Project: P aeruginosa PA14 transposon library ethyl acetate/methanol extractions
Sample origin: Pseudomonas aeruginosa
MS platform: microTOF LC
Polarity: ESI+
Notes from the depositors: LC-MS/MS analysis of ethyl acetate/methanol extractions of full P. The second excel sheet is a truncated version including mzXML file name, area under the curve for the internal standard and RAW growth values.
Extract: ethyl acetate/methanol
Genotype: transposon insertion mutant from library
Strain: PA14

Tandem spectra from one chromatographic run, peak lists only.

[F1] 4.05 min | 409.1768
MZ|relative abundance [%]
203.028|40
226.066|61
289.105|100
317.981|44
394.262|33

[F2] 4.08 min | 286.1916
MZ|relative abundance [%]
146.061|25
158.063|35
159.071|100
160.073|58
162.057|59
172.077|72
175.065|90
176.074|28
183.068|46
184.077|46
185.090|46
186.063|59
188.075|20
198.093|92
199.100|24
202.087|20
214.123|20
284.203|39

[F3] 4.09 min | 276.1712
MZ|relative abundance [%]
133.056|8
146.066|14
148.065|7
149.021|9
159.068|42
160.066|22
161.078|9
162.059|9
172.076|19
175.065|100
176.068|14
186.090|16
188.072|27
189.076|9
202.096|15
228.102|7
273.203|11
274.186|71

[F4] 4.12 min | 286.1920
MZ|relative abundance [%]
146.056|10
156.085|12
158.059|13
159.071|100
160.076|21
162.053|25
172.079|64
173.093|13
174.059|16
175.065|39
183.071|22
184.077|48
185.089|18
186.064|36
188.077|11
189.077|10
198.094|70
201.076|11

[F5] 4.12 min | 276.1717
MZ|relative abundance [%]
130.066|6
147.069|9
158.059|5
159.070|28
160.071|20
162.060|10
172.078|23
175.065|27
176.071|9
186.091|6
188.076|8
200.110|12
202.088|13
214.126|6
216.106|5
217.081|4
273.213|9
274.183|100

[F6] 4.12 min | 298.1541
MZ|relative abundance [%]
146.064|28
159.071|100
172.077|84
173.076|55
181.048|27
183.078|35
186.090|24
187.101|24
188.078|32
196.082|24
198.086|34
199.065|38
210.095|22
211.103|35
214.124|26
296.200|14

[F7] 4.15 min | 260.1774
MZ|relative abundance [%]
146.062|14
147.070|13
159.068|4
175.066|100
176.070|15
186.060|5
188.074|21
189.080|5

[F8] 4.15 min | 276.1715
MZ|relative abundance [%]
144.046|10
147.071|4
158.068|4
159.070|25
160.070|5
162.058|9
172.082|5
174.078|3
175.064|24
176.070|8
186.095|6
187.101|4
188.073|13
200.101|3
202.085|4
229.172|4
273.202|5
274.183|100

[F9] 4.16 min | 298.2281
MZ|relative abundance [%]
131.071|35
145.110|27
159.069|62
160.078|15
172.076|100
174.050|23
175.077|17
184.079|59
185.092|22
186.095|42
196.082|27
197.090|15
199.101|21
212.068|21
213.118|28
253.117|27
258.192|17
296.335|18

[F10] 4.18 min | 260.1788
MZ|relative abundance [%]
146.062|16
147.070|16
175.066|100
176.069|13
188.073|18
189.079|5

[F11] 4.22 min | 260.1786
MZ|relative abundance [%]
146.061|15
147.070|18
175.065|100
176.069|12
188.072|25
189.077|7
258.185|6

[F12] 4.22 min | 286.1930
MZ|relative abundance [%]
144.044|15
146.059|16
158.061|37
159.070|66
160.072|19
162.058|34
172.077|24
174.059|18
175.065|31
183.067|41
184.076|100
185.086|33
186.062|29
188.073|16
198.093|88
199.097|21
212.106|16
240.140|14

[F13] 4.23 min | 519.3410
MZ|relative abundance [%]
187.135|7
256.172|8
258.179|17
259.191|7
260.167|100
261.170|12
274.173|8
282.156|9
289.191|7
313.156|6
465.138|6

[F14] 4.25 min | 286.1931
MZ|relative abundance [%]
146.062|16
158.063|27
159.069|60
160.073|10
162.058|26
172.078|38
174.057|13
175.063|29
183.069|32
184.076|97
185.084|30
188.071|24
198.094|100
199.097|24
212.111|12
226.127|13
240.141|13
268.173|9

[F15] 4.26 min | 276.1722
MZ|relative abundance [%]
146.060|7
147.070|6
158.061|5
159.071|21
160.071|12
161.079|3
162.056|11
172.075|4
175.064|51
176.071|5
186.091|12
188.072|10
202.091|7
273.204|7
274.183|100

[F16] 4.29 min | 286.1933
MZ|relative abundance [%]
146.062|12
156.083|9
158.061|26
159.070|83
160.075|23
162.057|26
172.079|30
175.065|23
183.069|30
184.078|72
185.083|20
186.083|27
188.074|11
198.093|100
199.098|16
212.108|16
226.128|12
240.140|11

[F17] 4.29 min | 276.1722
MZ|relative abundance [%]
147.069|6
158.060|4
159.070|31
160.074|5
162.056|13
172.077|9
173.080|3
175.065|37
176.069|10
186.092|12
188.073|9
189.077|6
202.090|4
273.203|15
274.181|100

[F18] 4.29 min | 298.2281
MZ|relative abundance [%]
82.073|19
144.052|19
146.063|22
158.063|17
159.068|39
160.064|19
162.062|16
172.077|100
173.087|27
184.076|15
185.079|15
200.072|16
202.089|18
208.141|23
210.095|24
234.011|16
282.178|25
296.204|24

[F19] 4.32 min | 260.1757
MZ|relative abundance [%]
130.062|6
146.062|27
147.069|14
174.059|6
175.065|80
176.068|21
186.058|100
187.061|16
188.074|19
189.077|11
200.074|10
201.080|8
202.087|5
258.151|45

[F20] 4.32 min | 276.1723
MZ|relative abundance [%]
147.067|4
158.060|4
159.069|26
160.074|4
161.074|4
162.058|5
172.080|9
173.082|5
175.065|29
176.071|4
186.093|10
188.072|10
189.074|5
273.201|8
274.183|100

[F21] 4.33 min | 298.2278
MZ|relative abundance [%]
130.066|21
158.063|26
159.072|100
160.076|12
162.054|9
172.079|52
173.081|25
184.075|12
185.084|10
196.073|10
198.101|13
199.110|9
201.094|8
210.104|9
212.105|33
216.111|11
225.127|13
296.201|16

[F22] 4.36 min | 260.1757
MZ|relative abundance [%]
104.053|4
146.061|42
147.070|21
159.071|6
161.050|3
162.057|4
174.061|10
175.065|100
176.068|16
186.060|59
187.058|14
188.074|32
189.075|4
190.092|5
200.079|7
202.085|5
218.125|3
258.150|23

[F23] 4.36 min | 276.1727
MZ|relative abundance [%]
146.058|4
147.072|10
159.068|8
160.072|13
161.070|6
172.075|6
173.080|10
174.090|5
175.065|56
176.070|4
188.075|12
189.077|4
234.021|4
255.190|3
272.172|4
273.205|54
274.184|100
276.169|5

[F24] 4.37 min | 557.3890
MZ|relative abundance [%]
162.054|11
173.079|11
208.933|10
270.185|100
271.191|21
272.202|60
273.203|10
284.212|11
286.008|9
286.183|64
287.178|8
288.199|48
289.200|21
298.225|9
377.981|10
393.237|8
515.958|12
555.293|8

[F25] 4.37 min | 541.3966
MZ|relative abundance [%]
270.187|100
271.188|32
272.204|100
273.206|13
286.179|8

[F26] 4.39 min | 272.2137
MZ|relative abundance [%]
159.071|64
160.074|12
168.083|5
172.079|42
173.083|8
184.078|51
185.085|36
186.090|10
198.094|4
199.102|3
270.189|100

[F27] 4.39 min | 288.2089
MZ|relative abundance [%]
146.061|9
158.062|26
159.070|100
160.075|27
162.056|43
172.078|35
173.086|8
175.065|25
176.073|9
183.070|12
184.077|30
185.084|10
186.091|44
188.074|9
198.093|51
199.097|10
270.187|11
286.182|81

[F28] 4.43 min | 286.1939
MZ|relative abundance [%]
146.060|9
158.063|31
159.070|94
160.075|20
162.056|41
172.077|32
174.058|10
175.064|18
183.070|34
184.077|73
185.084|22
186.089|33
188.072|11
198.093|100
199.098|18
212.110|15
226.125|9
240.140|11

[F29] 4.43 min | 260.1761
MZ|relative abundance [%]
93.060|3
144.098|4
146.065|20
147.070|19
159.067|5
162.046|8
174.059|8
175.064|100
176.070|25
178.067|4
186.057|21
187.052|5
188.073|28
189.081|5
191.080|4
198.086|5
214.087|4
258.152|18

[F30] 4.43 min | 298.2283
MZ|relative abundance [%]
120.081|11
158.065|23
159.068|100
160.072|19
172.079|72
173.080|25
183.069|16
184.077|25
185.093|13
188.070|9
196.070|12
198.092|16
199.101|9
210.091|11
226.123|11
228.131|8
229.143|8
296.196|22

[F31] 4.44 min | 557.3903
MZ|relative abundance [%]
158.063|4
185.086|6
198.086|6
240.155|5
270.187|100
271.191|22
272.200|65
273.208|15
284.203|9
286.181|93
287.186|18
288.197|64
289.187|6
311.141|4
316.006|5
449.141|4
452.199|6
512.172|8

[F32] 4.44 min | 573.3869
MZ|relative abundance [%]
123.939|3
185.075|3
270.180|4
275.188|3
286.183|100
287.188|32
288.197|66
289.199|7
298.236|3
441.528|3
479.504|4

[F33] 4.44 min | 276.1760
MZ|relative abundance [%]
146.061|3
147.071|4
159.070|3
160.071|3
173.082|3
175.065|26
176.068|5
188.072|14
273.205|8
274.185|100

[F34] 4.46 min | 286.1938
MZ|relative abundance [%]
146.061|10
158.062|25
159.070|81
160.077|12
162.057|37
172.078|37
173.083|9
175.064|18
183.070|34
184.078|83
185.084|23
186.085|30
188.070|15
198.093|100
199.099|21
212.109|11
226.127|13
240.140|12

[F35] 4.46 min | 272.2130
MZ|relative abundance [%]
159.070|53
160.073|13
168.082|7
172.078|40
173.083|8
175.064|11
184.077|56
185.085|39
186.091|14
188.073|4
198.091|4
270.187|100

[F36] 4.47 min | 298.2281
MZ|relative abundance [%]
158.062|17
159.070|100
160.075|13
162.058|8
172.078|82
173.082|38
174.088|10
184.078|14
186.091|9
196.078|9
198.097|24
212.107|16
214.120|13
224.110|7
228.161|7
253.117|7
282.178|8
296.202|28

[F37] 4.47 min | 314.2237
MZ|relative abundance [%]
95.081|17
158.056|32
159.070|86
162.055|100
172.077|69
173.089|16
174.058|16
175.068|50
176.066|16
184.075|36
185.087|31
186.088|34
188.072|38
197.091|15
210.095|17
220.116|18
252.144|25
268.170|22

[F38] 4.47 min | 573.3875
MZ|relative abundance [%]
159.082|4
187.843|5
226.958|4
252.124|5
260.162|4
261.119|4
271.182|4
272.199|7
286.182|100
287.185|27
288.200|45
289.200|11
299.224|5
301.183|4
324.228|4
364.221|4
386.930|5
479.797|4

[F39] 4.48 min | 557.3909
MZ|relative abundance [%]
151.051|7
159.072|12
184.088|6
201.075|6
230.157|6
240.137|15
252.276|6
261.099|6
270.187|100
271.192|32
272.203|65
273.204|9
284.195|7
286.182|97
287.188|22
288.198|69
289.205|13
335.036|6

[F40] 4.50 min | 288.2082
MZ|relative abundance [%]
146.061|9
158.063|22
159.070|100
160.075|11
162.057|27
172.077|26
173.085|9
175.064|47
176.068|10
183.069|14
184.076|23
186.089|39
188.071|21
189.075|6
198.094|21
214.122|10
270.189|9
286.182|46

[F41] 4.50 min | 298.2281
MZ|relative abundance [%]
158.063|13
159.071|88
160.077|14
172.078|100
173.083|22
174.087|5
177.046|5
183.071|20
184.075|7
185.082|8
188.070|8
196.079|11
198.096|30
200.106|8
210.091|9
222.068|5
282.210|8
296.206|38

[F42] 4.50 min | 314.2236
MZ|relative abundance [%]
158.059|32
159.070|70
160.078|16
162.053|34
172.080|100
174.062|20
183.074|15
185.081|16
188.070|12
198.102|19
200.073|12
210.096|26
216.096|21
238.118|12
240.135|12
252.134|14
272.203|17
312.192|16

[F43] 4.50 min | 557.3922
MZ|relative abundance [%]
176.074|3
270.186|100
271.190|14
272.201|27
273.203|8
274.184|4
284.198|11
286.182|11
288.198|26
289.199|11
435.162|3

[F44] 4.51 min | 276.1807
MZ|relative abundance [%]
146.060|4
147.069|8
159.069|8
160.071|12
161.077|5
172.078|8
173.082|5
174.080|5
175.066|24
176.066|8
188.075|8
273.205|31
274.188|100

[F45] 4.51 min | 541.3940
MZ|relative abundance [%]
270.188|100
271.190|14
272.203|42
273.207|7

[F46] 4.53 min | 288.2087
MZ|relative abundance [%]
130.067|7
146.061|7
147.071|10
158.061|22
159.070|100
160.070|14
162.057|32
172.078|31
173.082|10
175.064|48
176.072|10
186.088|42
188.072|21
198.093|7
200.108|12
214.125|6
270.184|8
286.184|23

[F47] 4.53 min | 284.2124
MZ|relative abundance [%]
106.045|11
146.066|9
147.066|10
159.068|96
160.073|18
162.059|12
172.077|58
173.081|16
175.064|45
183.064|12
184.074|29
186.058|100
188.072|38
198.092|18
202.025|10
202.089|13
239.129|10
256.168|11

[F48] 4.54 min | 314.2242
MZ|relative abundance [%]
159.072|100
160.073|18
162.054|25
163.062|16
172.077|54
173.086|21
174.061|21
175.062|38
176.071|25
184.078|56
185.081|36
186.081|22
196.077|22
198.091|21
202.100|25
216.105|32
224.105|28
312.201|29

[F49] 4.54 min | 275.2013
MZ|relative abundance [%]
159.069|21
160.073|22
172.077|13
173.081|10
272.203|53
273.207|100

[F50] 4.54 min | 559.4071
MZ|relative abundance [%]
270.189|31
271.189|4
272.202|100
273.209|19
286.183|3
288.198|60
289.196|8
300.206|4
396.022|3

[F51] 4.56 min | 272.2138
MZ|relative abundance [%]
159.070|100
160.075|11
172.078|75
173.081|17
175.065|7
184.077|35
185.083|13
186.090|13
270.187|34

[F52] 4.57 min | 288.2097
MZ|relative abundance [%]
144.048|4
147.070|3
158.062|15
159.070|100
160.072|12
162.057|27
172.077|32
173.083|8
175.065|21
176.071|5
186.093|32
187.094|5
188.072|9
200.106|6
214.123|7
242.154|3
270.185|11
286.185|11

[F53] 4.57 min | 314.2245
MZ|relative abundance [%]
158.064|17
159.070|100
160.073|30
161.081|16
162.057|30
172.076|50
173.082|29
175.064|38
183.069|15
184.074|88
185.084|39
188.073|27
196.081|15
198.089|22
210.090|20
226.123|20
228.111|15
296.205|13

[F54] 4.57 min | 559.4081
MZ|relative abundance [%]
159.066|9
172.071|5
223.095|5
262.129|9
269.169|7
270.185|30
271.184|9
272.201|100
273.198|16
288.193|100
289.195|7
290.200|6
298.225|5
302.101|9
387.457|7
403.017|5
440.242|7
470.045|7

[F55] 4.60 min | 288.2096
MZ|relative abundance [%]
130.068|5
144.047|4
146.062|6
158.062|14
159.071|100
160.074|14
162.057|29
172.078|33
173.083|8
175.065|28
176.070|5
186.093|32
187.095|6
188.073|8
200.107|7
214.123|7
270.188|8
286.185|12

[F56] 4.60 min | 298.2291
MZ|relative abundance [%]
130.067|4
145.054|4
158.064|13
159.069|92
160.076|21
172.078|100
173.082|21
183.065|3
184.079|8
185.083|3
186.092|5
198.091|8
199.097|3
210.094|4
211.101|6
224.107|3
296.201|22

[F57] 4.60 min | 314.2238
MZ|relative abundance [%]
158.062|45
159.070|100
160.074|21
162.058|29
172.077|53
173.087|12
175.063|14
176.068|14
183.071|14
184.076|35
185.086|11
186.089|18
188.070|28
196.077|10
198.091|32
200.111|10
216.101|17
296.204|25

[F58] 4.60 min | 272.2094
MZ|relative abundance [%]
145.064|6
146.063|6
147.081|6
158.060|15
159.070|64
160.075|19
162.055|7
172.077|51
173.081|15
175.064|25
176.074|7
184.076|24
185.087|32
186.055|55
188.073|20
198.113|6
228.179|6
270.187|100

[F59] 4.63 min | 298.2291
MZ|relative abundance [%]
158.062|9
159.070|74
160.073|21
161.077|3
172.077|100
173.083|29
183.070|4
184.078|9
185.083|5
186.093|7
198.091|6
199.102|4
210.094|8
211.102|4
296.203|19

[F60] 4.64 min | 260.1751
MZ|relative abundance [%]
94.065|11
131.071|8
132.080|15
133.048|10
146.063|41
147.069|26
159.077|9
174.058|22
175.067|100
176.067|57
186.059|19
188.073|30
189.082|11
202.091|11
214.096|11
215.095|13
258.157|18
